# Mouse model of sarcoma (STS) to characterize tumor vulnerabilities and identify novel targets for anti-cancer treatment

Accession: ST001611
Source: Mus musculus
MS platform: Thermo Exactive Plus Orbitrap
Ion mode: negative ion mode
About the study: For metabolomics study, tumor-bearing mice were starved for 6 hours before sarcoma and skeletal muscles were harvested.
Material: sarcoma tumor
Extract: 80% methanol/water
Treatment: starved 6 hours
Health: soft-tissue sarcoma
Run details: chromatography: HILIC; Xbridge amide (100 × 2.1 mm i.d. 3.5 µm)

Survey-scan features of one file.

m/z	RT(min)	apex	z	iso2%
228.064	6.79	5.0e4	-	-
188.046	6.79	2.5e4	-	-
299.138	6.79	2.4e4	-	-
289.080	6.79	1.9e4	-	-
257.028	6.79	1.8e4	-	-
309.047	6.79	1.7e4	-	-
359.150	6.79	1.5e4	-	-
270.083	6.79	1.5e4	-	-
120.020	6.79	9.4e3	-	-
282.252	6.79	8.6e3	-	-
125.024	6.79	7.8e3	-	-
130.097	6.81	3.9e4	-	-
198.075	6.81	2.7e4	-	-
684.890	6.81	2.6e4	-	-
113.061	6.81	2.0e4	-	-
356.104	6.81	1.9e4	-	-
308.066	6.81	1.8e4	-	-
315.034	6.81	1.6e4	-	-
134.865	6.81	1.3e4	-	-
175.043	6.81	1.2e4	-	-
269.212	6.81	1.2e4	-	-
117.025	6.81	1.2e4	-	-
173.082	6.81	9.9e3	-	-
122.072	6.81	9.8e3	-	-
130.091	6.83	2.6e5	-	-
228.993	6.83	1.2e5	-	-
720.900	6.83	9.6e4	2	-
215.010	6.83	2.4e4	-	-
187.038	6.83	2.0e4	-	-
214.987	6.83	2.0e4	-	-
729.399	6.83	1.9e4	-	-
199.010	6.83	1.8e4	-	-
335.080	6.83	1.6e4	-	-
197.022	6.83	1.1e4	-	-
169.087	6.83	1.0e4	-	-
133.050	6.83	1.0e4	-	-
247.005	6.83	8.9e3	-	-
778.925	6.85	2.7e4	-	-
220.179	6.85	1.9e4	-	-
261.055	6.85	1.4e4	-	-
604.495	6.85	1.3e4	-	-
213.143	6.85	1.2e4	-	-
103.004	6.85	1.0e4	-	-
173.009	6.87	9.6e4	1	18
208.986	6.87	6.4e4	-	-
161.046	6.87	5.6e4	-	-
210.983	6.87	2.8e4	-	-
123.902	6.87	2.8e4	-	-
357.089	6.87	2.7e4	-	-
164.058	6.87	2.4e4	-	-
328.102	6.87	2.2e4	-	-
125.900	6.87	1.4e4	-	-
124.988	6.87	1.1e4	-	-
274.950	6.87	1.0e4	-	-
147.947	6.87	8.2e3	-	-
138.020	6.87	7.8e3	-	-
174.017	6.89	3.6e5	1	-
142.999	6.89	2.8e5	1	-
129.019	6.89	9.0e4	1	-
351.057	6.89	5.9e4	-	-
226.012	6.89	5.6e4	-	-
113.025	6.89	4.1e4	-	-
642.380	6.89	3.9e4	2	-
373.039	6.89	3.7e4	-	-
841.978	6.89	3.2e4	1	-
190.036	6.89	3.2e4	-	-
257.015	6.89	3.1e4	-	-
612.369	6.89	1.8e4	-	-
211.082	6.89	1.8e4	-	-
228.009	6.89	1.8e4	-	-
279.233	6.89	1.6e4	-	-
127.004	6.89	1.6e4	-	-
432.181	6.89	1.5e4	-	-
372.031	6.89	1.5e4	-	-
198.101	6.89	1.5e4	-	-
232.983	6.89	1.4e4	-	-
840.971	6.89	1.4e4	-	-
236.005	6.89	1.4e4	-	-
215.005	6.89	1.1e4	-	-
786.922	6.91	9.0e4	2	-
187.072	6.91	4.7e4	-	-
254.015	6.91	4.4e4	-	-
244.130	6.91	1.3e4	-	-
125.900	6.91	1.2e4	-	-
300.182	6.91	8.6e3	-	-
130.105	6.94	1.9e4	-	-
157.051	6.94	1.2e4	-	-
229.997	6.94	1.0e4	-	-
214.070	6.94	1.0e4	-	-
128.072	6.96	6.9e4	-	-
149.045	6.96	3.1e4	-	-
204.055	6.96	1.8e4	-	-
292.544	6.96	1.3e4	-	-
349.095	6.96	1.2e4	-	-
220.083	6.96	1.2e4	-	-
119.017	6.98	2.4e5	-	-
272.099	6.98	1.4e5	1	13
256.059	6.98	1.4e5	1	29
288.077	6.98	1.3e5	-	-
217.119	6.98	1.2e5	1	-
147.066	6.98	6.9e4	-	-
166.080	6.98	5.5e4	1	-
201.053	6.98	5.2e4	-	-
225.055	6.98	4.8e4	-	-
117.056	6.98	4.4e4	-	-
281.249	6.98	3.4e4	-	-
246.065	6.98	3.0e4	1	-
230.088	6.98	2.8e4	-	-
296.172	6.98	2.3e4	-	-
131.071	6.98	2.2e4	-	-
283.079	6.98	2.2e4	-	-
144.067	6.98	1.8e4	-	-
277.119	6.98	1.7e4	-	-
154.947	6.98	1.3e4	-	-
308.066	6.98	1.3e4	-	-
188.078	6.98	1.0e4	-	-
430.166	6.98	9.5e3	-	-
138.997	6.98	9.1e3	-	-
252.083	6.98	8.9e3	-	-
305.232	6.98	8.5e3	-	-
190.043	6.98	8.4e3	-	-
586.097	7.00	8.3e4	1	-
314.065	7.00	7.5e4	1	35
903.468	7.00	2.6e4	2	-
757.919	7.00	2.4e4	2	-
341.084	7.00	1.7e4	-	-
224.068	7.00	1.7e4	-	-
203.051	7.00	1.6e4	-	-
767.959	7.00	1.5e4	2	-
225.098	7.00	1.5e4	-	-
143.021	7.00	1.4e4	-	-
205.065	7.00	1.1e4	-	-
140.035	7.00	1.1e4	-	-
244.094	7.00	1.1e4	-	-
310.151	7.00	1.0e4	-	-
130.058	7.00	8.0e3	-	-
182.049	7.02	1.7e5	1	-
797.969	7.02	3.2e4	2	-
173.057	7.02	2.5e4	-	-
188.056	7.02	2.1e4	-	-
201.015	7.02	1.9e4	-	-
304.034	7.02	1.8e4	-	-
163.061	7.02	1.6e4	-	-
827.979	7.02	1.5e4	-	-
820.969	7.02	1.4e4	2	-
353.126	7.02	1.1e4	-	-
743.921	7.05	1.7e5	2	-
713.910	7.05	9.7e4	2	-
285.094	7.05	9.1e4	-	-
773.934	7.05	6.9e4	2	-
227.079	7.05	3.0e4	-	-
219.077	7.05	2.9e4	-	-
307.067	7.05	2.3e4	-	-
158.082	7.05	2.0e4	-	-
301.121	7.05	1.7e4	-	-
211.039	7.05	1.6e4	-	-
159.066	7.05	1.5e4	-	-
828.986	7.05	1.3e4	2	-
156.067	7.05	1.3e4	-	-
112.040	7.05	9.7e3	-	-
193.100	7.05	9.6e3	-	-
278.088	7.07	6.0e4	-	-
155.010	7.07	4.8e4	-	-
175.044	7.07	4.2e4	-	-
125.001	7.07	3.2e4	-	-
194.068	7.07	2.7e4	-	-
181.029	7.07	2.6e4	-	-
304.061	7.07	1.7e4	-	-
358.136	7.07	1.7e4	-	-
196.073	7.07	1.7e4	-	-
155.046	7.07	1.6e4	-	-
219.098	7.07	1.0e4	-	-
197.055	7.07	1.0e4	-	-
236.971	7.07	9.8e3	-	-
241.094	7.07	9.3e3	-	-
167.071	7.07	9.2e3	-	-
138.056	7.07	9.0e3	-	-
301.131	7.07	8.8e3	-	-
144.111	7.07	8.7e3	-	-
193.051	7.07	8.5e3	-	-
156.030	7.07	8.5e3	-	-
262.087	7.07	8.2e3	-	-
371.150	7.09	1.7e5	1	-
168.034	7.09	5.4e4	-	-
765.918	7.09	5.3e4	2	-
131.035	7.09	4.0e4	-	-
258.171	7.09	2.7e4	-	-
216.992	7.09	2.3e4	-	-
410.148	7.09	1.7e4	-	-
167.013	7.09	1.7e4	-	-
114.020	7.09	1.4e4	-	-
100.041	7.09	1.2e4	-	-
343.038	7.09	1.2e4	-	-
296.099	7.09	1.1e4	-	-
340.071	7.09	1.1e4	-	-
126.056	7.09	1.1e4	-	-
149.041	7.09	1.1e4	-	-
226.083	7.09	1.1e4	-	-
216.031	7.09	1.0e4	-	-
126.031	7.09	9.3e3	-	-
242.052	7.09	8.2e3	-	-
167.027	7.09	7.9e3	-	-
179.056	7.11	1.8e5	1	-
230.047	7.11	1.5e5	1	-
176.093	7.11	1.4e5	1	7
328.108	7.11	1.4e5	1	-
187.109	7.11	1.4e5	1	-
290.056	7.11	7.2e4	1	20
202.987	7.11	6.4e4	-	-
306.033	7.11	6.3e4	-	-
227.140	7.11	4.7e4	-	-
319.077	7.11	3.7e4	-	-
188.036	7.11	3.7e4	-	-
196.054	7.11	3.3e4	-	-
369.134	7.11	3.2e4	-	-
114.056	7.11	3.0e4	-	-
298.106	7.11	2.9e4	-	-
203.104	7.11	2.9e4	-	-
235.076	7.11	2.5e4	-	-
265.123	7.11	2.3e4	-	-
102.056	7.11	2.2e4	-	-
246.021	7.11	2.1e4	-	-
264.023	7.11	1.7e4	-	-
253.119	7.11	1.7e4	-	-
173.093	7.11	1.7e4	-	-
234.158	7.11	1.7e4	-	-
189.003	7.11	1.6e4	-	-
213.124	7.11	1.5e4	-	-
237.993	7.11	1.5e4	-	-
206.002	7.11	1.4e4	-	-
177.040	7.11	1.4e4	-	-
346.056	7.11	1.1e4	-	-
306.077	7.11	1.0e4	-	-
184.048	7.11	9.7e3	-	-
227.005	7.11	9.7e3	-	-
222.012	7.11	9.6e3	-	-
357.109	7.11	8.9e3	-	-
233.022	7.11	8.9e3	-	-
146.046	7.11	8.5e3	-	-
326.023	7.11	7.9e3	-	-
174.993	7.13	3.2e5	1	-
320.092	7.13	2.4e5	1	-
159.015	7.13	1.9e5	1	14
215.033	7.13	1.3e5	1	31
236.992	7.13	1.1e5	-	-
232.975	7.13	6.5e4	-	-
187.010	7.13	6.4e4	-	-
220.996	7.13	6.3e4	-	-
221.093	7.13	4.5e4	-	-
168.018	7.13	4.0e4	-	-
347.040	7.13	3.5e4	-	-
252.066	7.13	3.3e4	-	-
283.029	7.13	3.3e4	-	-
299.007	7.13	3.2e4	-	-
241.012	7.13	3.0e4	-	-
258.146	7.13	2.3e4	-	-
234.976	7.13	2.2e4	-	-
195.045	7.13	2.1e4	-	-
251.104	7.13	2.1e4	-	-
238.990	7.13	1.8e4	-	-
209.067	7.13	1.6e4	-	-
252.970	7.13	1.6e4	-	-
248.045	7.13	1.6e4	-	-
145.098	7.13	1.5e4	-	-
462.192	7.13	1.3e4	-	-
160.977	7.13	1.2e4	-	-
196.002	7.13	1.2e4	-	-
256.996	7.13	1.1e4	-	-
227.067	7.13	1.1e4	-	-
338.109	7.13	1.1e4	-	-
366.105	7.13	1.1e4	-	-
253.217	7.13	1.0e4	-	-
374.993	7.13	1.0e4	-	-
189.007	7.13	8.7e3	-	-
317.005	7.13	8.6e3	-	-
223.020	7.13	8.0e3	-	-
166.018	7.13	8.0e3	-	-
335.050	7.15	1.7e5	-	-
128.035	7.15	1.6e5	-	-
156.991	7.15	1.2e5	-	-
290.088	7.15	1.0e5	1	-
211.001	7.15	8.6e4	-	-
272.054	7.15	5.2e4	-	-
116.035	7.15	4.5e4	-	-
267.099	7.15	2.6e4	-	-
253.093	7.15	2.2e4	-	-
236.078	7.15	2.0e4	-	-
359.015	7.15	2.0e4	-	-
193.036	7.15	1.9e4	-	-
259.022	7.15	1.9e4	-	-
240.099	7.15	1.4e4	-	-
267.110	7.15	1.3e4	-	-
243.135	7.15	1.1e4	-	-
302.056	7.15	9.4e3	-	-
361.093	7.17	1.8e5	-	-
290.020	7.17	9.1e4	-	-
286.060	7.17	2.8e4	-	-
347.113	7.19	1.0e5	-	-
416.059	7.21	2.1e5	-	-
541.072	7.21	1.9e5	-	-
396.019	7.21	1.2e5	-	-
333.010	7.23	1.2e5	-	-
108.977	7.25	1.7e5	-	-
493.017	7.25	7.6e4	-	-
204.971	7.25	6.8e4	-	-
128.007	7.27	3.5e5	-	-
628.061	7.27	3.4e5	-	-
999.616	7.27	2.9e5	-	-
253.013	7.27	2.2e5	-	-
646.049	7.27	2.1e5	-	-
128.002	7.27	1.7e5	-	-
523.030	7.27	4.4e4	-	-
812.092	7.29	2.8e5	-	-
536.998	7.29	2.3e5	-	-
662.016	7.29	1.3e5	-	-
912.050	7.29	5.9e4	-	-
771.064	7.31	2.2e5	-	-
896.079	7.31	1.5e5	-	-
787.034	7.31	1.4e5	-	-
306.041	7.31	5.2e4	-	-
305.045	7.33	2.4e5	-	-
413.980	7.33	8.8e4	-	-
307.067	7.33	6.7e4	-	-
146.082	7.35	1.5e5	-	-
415.103	7.35	1.1e5	-	-
117.069	7.35	6.6e4	-	-
145.014	7.35	5.9e4	-	-
221.984	7.35	4.8e4	-	-
163.040	7.35	4.6e4	-	-
263.068	7.37	9.4e4	-	-
143.108	7.37	9.4e4	-	-
321.061	7.37	7.9e4	-	-
258.083	7.37	7.2e4	-	-
304.979	7.37	5.5e4	-	-
117.055	7.37	5.4e4	-	-
239.986	7.37	5.0e4	-	-
164.000	7.37	3.2e4	-	-
157.123	7.39	2.0e5	-	-
290.088	7.39	1.7e5	-	-
261.053	7.39	1.3e5	-	-
818.595	7.39	1.2e5	1	13
274.061	7.39	9.1e4	-	-
198.075	7.39	8.5e4	-	-
251.104	7.39	8.2e4	-	-
337.039	7.39	7.1e4	-	-
363.108	7.39	5.7e4	-	-
792.581	7.39	5.4e4	1	-
507.186	7.39	5.4e4	-	-
327.123	7.39	4.6e4	-	-
277.026	7.39	3.3e4	-	-
416.022	7.39	2.8e4	-	-
201.015	7.39	2.5e4	-	-
131.091	7.39	2.4e4	-	-
224.008	7.39	2.3e4	-	-
892.611	7.39	2.2e4	-	-
272.045	7.40	3.1e5	1	-
296.135	7.40	2.8e5	1	-
196.059	7.40	2.6e5	-	-
256.068	7.40	2.3e5	1	18
306.086	7.40	2.2e5	1	-
158.119	7.40	1.4e5	-	-
442.193	7.40	9.1e4	-	-
262.130	7.40	8.8e4	-	-
202.108	7.40	8.2e4	-	-
115.053	7.40	7.5e4	-	-
360.131	7.40	6.4e4	-	-
218.140	7.40	4.6e4	-	-
309.040	7.40	4.6e4	-	-
221.060	7.40	3.9e4	-	-
212.033	7.40	3.5e4	-	-
258.146	7.40	3.3e4	-	-
334.082	7.40	3.2e4	-	-
215.010	7.40	3.1e4	-	-
164.072	7.40	3.1e4	-	-
217.014	7.40	2.9e4	-	-
230.035	7.40	2.9e4	-	-
238.093	7.40	2.8e4	-	-
227.067	7.40	2.7e4	-	-
241.217	7.40	2.0e4	-	-
403.103	7.40	1.9e4	-	-
816.579	7.40	1.9e4	-	-
101.061	7.40	1.8e4	-	-
234.158	7.40	1.8e4	-	-
167.021	7.40	1.8e4	-	-
288.157	7.40	1.2e4	-	-
131.035	7.42	2.6e5	-	-
259.130	7.42	9.8e4	-	-
187.010	7.42	7.2e4	-	-
284.268	7.42	3.0e4	-	-
308.135	7.42	2.9e4	-	-
258.171	7.42	2.3e4	-	-
340.068	7.42	2.0e4	-	-
209.067	7.42	1.5e4	-	-
316.035	7.42	1.3e4	-	-
208.985	7.42	1.1e4	-	-
369.121	7.44	1.3e5	1	-
173.093	7.44	1.2e5	-	-
220.996	7.44	1.0e5	-	-
267.110	7.44	8.4e4	-	-
295.067	7.44	7.7e4	-	-
